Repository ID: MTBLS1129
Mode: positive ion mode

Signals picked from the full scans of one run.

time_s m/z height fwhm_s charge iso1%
452 229.142 4.5e3 8 - -
452 293.178 2.3e3 3 - -
452 311.151 7.3e3 3 1 31
452 352.178 6.8e3 3 1 21
452 334.203 2.9e3 3 - -
452 318.226 2.6e3 3 - -
453 219.210 5.0e3 3 - -
453 735.676 1.2e4 2 - -
453 755.492 4.0e3 1 - -
453 310.308 3.4e3 8 - -
453 796.543 8.0e3 2 1 46
453 742.775 6.3e3 1 - -
454 368.197 8.0e3 3 2 50
454 159.076 6.4e3 2 - -
454 377.185 5.2e3 3 2 49
454 714.737 4.6e3 1 - -
454 529.257 3.4e3 3 - -
454 325.139 3.3e3 3 - -
454 753.357 3.1e3 3 1 47
454 456.182 2.8e3 3 - -
454 232.110 2.8e3 6 - -
454 378.179 2.8e3 2 - -
454 703.449 2.7e3 3 - -
454 360.210 2.5e3 2 2 55
454 804.405 3.8e3 3 1 56
454 378.184 2.5e3 2 - -
454 741.406 1.3e4 3 - -
455 411.182 8.5e3 4 1 23
455 740.483 7.7e3 5 - -
455 712.451 3.0e3 3 - -
455 601.516 2.5e3 29 - -
455 559.385 2.1e3 71 - -
455 669.415 1.3e4 4 1 38
455 463.215 1.1e4 10 1 20
455 687.386 7.7e3 3 1 43
455 717.683 7.3e3 2 - -
455 813.683 7.2e3 47 1 43
455 605.548 7.0e3 104 - -
455 627.532 6.5e3 83 1 43
455 112.999 6.5e3 12 - -
455 207.136 5.5e3 3 - -
455 135.116 3.0e3 4 - -
455 625.518 2.8e3 35 1 40
455 358.163 2.7e3 3 - -
455 177.162 2.6e3 3 - -
455 131.084 2.6e3 3 - -
455 209.153 2.4e3 3 - -
455 629.548 2.3e3 22 - -
455 171.117 2.2e3 2 - -
455 510.452 2.2e3 3 - -
455 386.255 2.2e3 4 - -
455 850.553 1.3e4 3 - -
455 235.169 1.1e4 3 1 21
455 359.164 7.4e3 4 - -
455 794.597 6.2e3 3 - -
455 365.163 4.6e3 3 - -
455 666.478 4.1e3 4 - -
455 583.327 3.5e3 12 1 33
455 115.053 3.0e3 3 - -
455 203.179 3.0e3 3 - -
455 128.061 2.9e3 3 - -
455 485.202 2.8e3 10 - -
455 249.185 2.8e3 3 - -
455 720.557 2.5e3 5 - -
455 755.368 2.3e3 5 - -
455 739.399 2.1e3 4 - -
456 522.211 4.3e3 11 - -
456 417.198 2.9e3 3 - -
456 223.170 2.9e3 2 - -
456 604.538 2.6e3 45 - -
456 675.431 2.4e3 2 - -
456 729.580 2.2e3 4 - -
456 774.610 3.2e3 26 - -
456 678.507 4.6e3 33 1 39
456 623.315 4.3e3 15 - -
456 341.303 3.8e3 18 - -
456 409.262 3.6e3 12 - -
456 429.154 2.5e3 5 - -
457 744.590 5.1e3 2 - -
457 480.343 4.7e3 4 - -
457 633.521 4.1e3 3 1 35
457 502.330 2.7e3 19 - -
457 425.286 6.1e3 3 1 24
457 280.098 3.6e3 6 - -
458 229.139 4.3e3 6 - -
458 478.330 4.3e3 5 1 24
459 217.104 5.1e3 6 - -
459 284.913 2.8e3 8 - -
459 167.990 2.4e3 8 - -
459 189.114 2.3e3 4 - -
459 384.308 2.3e3 4 - -
459 236.070 2.4e3 3 - -
459 369.209 7.3e3 3 1 21
459 437.195 4.1e3 17 - -
459 174.128 2.5e3 4 - -
460 583.318 2.4e3 3 - -
460 387.181 1.0e4 5 1 22
460 375.225 7.0e3 3 - -
461 744.589 5.2e3 3 - -
461 343.285 9.0e3 19 2 49
